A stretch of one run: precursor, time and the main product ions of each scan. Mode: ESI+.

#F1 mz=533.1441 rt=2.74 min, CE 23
[533.1451,100], [485.0989,2], [479.5710,2], [411.2447,2], [397.7847,2], [389.7534,2], [193.0503,2], [175.0753,45]
[149.0235,16], [143.0145,2], [131.0492,4], [109.8684,2], [90.1057,2], [58.0749,2]

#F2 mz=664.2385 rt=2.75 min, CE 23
[621.1578,100], [577.1306,95], [280.7996,81], [269.1229,65], [193.0492,77], [179.9593,64]

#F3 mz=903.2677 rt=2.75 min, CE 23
[599.1138,100], [506.4243,20], [326.8215,20], [232.8617,20], [216.2586,22], [178.8187,22], [130.0289,18]

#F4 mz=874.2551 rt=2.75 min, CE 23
[858.2379,4], [857.2282,100], [813.1987,10], [769.1747,6], [599.1151,5], [429.1176,4], [385.0939,3], [281.1017,4]
[193.0492,12]

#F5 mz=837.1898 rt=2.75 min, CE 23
[837.1907,100], [599.1155,5], [473.2535,2], [415.8753,1], [291.1602,1], [286.9560,1]

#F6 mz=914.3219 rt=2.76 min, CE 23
[909.6121,3], [602.9304,3], [599.1173,12], [508.2059,3], [361.8527,2], [310.0576,3], [242.1307,3], [102.1277,100]

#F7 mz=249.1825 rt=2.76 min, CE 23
[249.1830,100], [179.9574,3], [137.1073,2], [107.8561,2]

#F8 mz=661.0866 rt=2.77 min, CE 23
[661.0859,100], [633.0895,1], [623.9057,1], [607.0771,1], [344.0868,1], [307.9140,1], [193.0497,1], [133.0861,1]
[82.9449,2]

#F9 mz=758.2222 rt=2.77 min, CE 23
[758.2205,7], [628.6115,5], [503.1075,59], [429.0885,71], [415.0366,43], [359.0286,36], [355.0698,40], [341.0192,8]
[299.0616,100], [295.1033,10], [281.0512,38], [242.9923,5], [242.8632,4], [239.0953,20], [225.0432,9], [221.0849,19]
[167.0557,10], [149.0449,15]

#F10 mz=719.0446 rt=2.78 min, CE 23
[719.0475,3], [661.0872,2], [600.1171,4], [599.1154,100], [142.9383,12]

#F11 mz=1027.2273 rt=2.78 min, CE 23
[1027.2261,100], [600.1179,3], [599.1166,15], [519.0519,1], [470.8199,1], [422.4382,2], [208.9060,1]

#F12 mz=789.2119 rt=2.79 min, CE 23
[772.1844,100], [771.1834,14], [660.4567,3], [599.1168,19], [517.4089,3], [220.0842,3], [194.0533,12], [193.0497,14]
[117.0907,3], [110.8994,3]

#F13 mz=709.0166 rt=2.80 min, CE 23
[709.0161,28], [651.0556,13], [599.1153,100], [596.1627,3], [401.8823,3], [237.8297,3], [191.0894,3], [134.0729,3]
[133.1482,3], [116.9097,3], [86.9622,2], [74.9487,3]

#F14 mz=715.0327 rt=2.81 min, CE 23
[599.1177,100], [541.8842,45], [533.4207,40], [375.2516,43], [188.7719,43], [175.9388,46], [171.7902,42], [145.0998,47]

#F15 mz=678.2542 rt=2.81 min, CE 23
[252.4663,76], [233.7068,78], [194.1586,72], [102.1278,100], [87.6982,79], [82.6662,75], [77.3565,83]

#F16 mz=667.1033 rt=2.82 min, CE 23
[599.1163,100], [533.1913,5], [452.2836,6], [228.8604,7], [129.0161,6], [110.9852,5], [109.9915,5], [90.9767,17]

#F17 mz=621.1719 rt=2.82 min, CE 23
[577.1336,100], [237.0759,13], [193.0496,55], [149.0234,16]

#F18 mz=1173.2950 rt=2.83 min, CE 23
[1114.0709,8], [995.7773,7], [910.0395,7], [631.9150,7], [631.6317,8], [600.1204,35], [599.1157,100], [476.9076,7]
[372.7163,8], [303.2682,7], [217.1907,7]

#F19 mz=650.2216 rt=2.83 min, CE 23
[574.9998,89], [419.8355,89], [410.3377,89], [224.7625,72], [209.2433,88], [200.1717,84], [170.1477,100], [71.8819,83]

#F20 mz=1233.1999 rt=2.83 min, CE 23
[1198.2972,5], [982.5817,4], [657.0769,8], [621.1610,6], [601.1200,4], [600.1201,20], [599.1152,100], [429.1186,6]
[335.7697,4], [334.3000,3], [278.9916,4], [269.3278,4], [237.0760,5], [181.8730,3]

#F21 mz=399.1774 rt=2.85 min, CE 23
[399.1776,100], [189.1856,3], [150.9768,3], [143.9286,3], [125.0947,3]

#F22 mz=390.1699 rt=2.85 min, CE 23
[268.0969,100], [212.4434,39], [131.0861,45], [121.6305,39], [117.2172,39], [103.1983,47], [74.1856,38], [67.4862,44]
[64.2428,47], [55.8635,39], [54.9156,36]

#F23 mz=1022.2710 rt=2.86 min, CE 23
[1008.2548,2], [1007.2511,100], [1006.2476,10], [963.2288,3], [600.1181,3], [599.1153,13], [431.1234,2], [430.1191,3]
[429.1198,4], [386.0957,4], [385.0929,4], [194.0530,4], [193.0497,10]

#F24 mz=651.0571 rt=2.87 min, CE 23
[651.0569,100], [579.1290,1], [355.0724,2], [209.8172,2], [103.0520,1]

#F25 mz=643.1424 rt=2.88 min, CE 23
[643.1415,100], [536.3288,1], [522.2298,1], [457.4992,1], [420.2508,1], [291.9707,1], [261.0887,1]

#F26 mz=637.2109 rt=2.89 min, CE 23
[621.1608,39], [620.1827,100], [368.1909,15], [310.0640,14], [278.9142,13], [184.0736,16], [158.0606,14], [84.0995,15]

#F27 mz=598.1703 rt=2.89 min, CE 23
[581.1443,100], [340.2603,34], [230.8651,38], [198.1513,35], [185.1576,34], [173.9979,34], [153.9127,32], [117.0246,35]
[87.0323,34]

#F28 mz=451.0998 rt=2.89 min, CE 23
[451.0995,100], [402.6573,2], [365.3827,2], [324.8120,2], [213.8239,2], [156.0891,2], [138.0038,2], [60.9500,2]

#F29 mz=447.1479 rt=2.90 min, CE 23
[346.3902,80], [150.8071,85], [121.6680,100], [107.7964,92], [105.3202,81], [100.6069,100], [89.2944,87], [74.0628,91]
[57.6713,77]

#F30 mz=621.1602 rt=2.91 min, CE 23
[621.1597,100], [577.1336,14], [237.0754,2], [193.0496,8], [149.0233,2]

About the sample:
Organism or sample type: Homo sapiens
Instrument: Thermo Orbitrap Exploris 240
Study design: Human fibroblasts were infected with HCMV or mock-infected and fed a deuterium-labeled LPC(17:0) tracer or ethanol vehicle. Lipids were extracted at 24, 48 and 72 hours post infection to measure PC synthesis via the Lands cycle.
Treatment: mock infection
Time: 48 hours post infection
Material: cultured fibroblast cells
Strain: HFF-hTERT fibroblasts
Run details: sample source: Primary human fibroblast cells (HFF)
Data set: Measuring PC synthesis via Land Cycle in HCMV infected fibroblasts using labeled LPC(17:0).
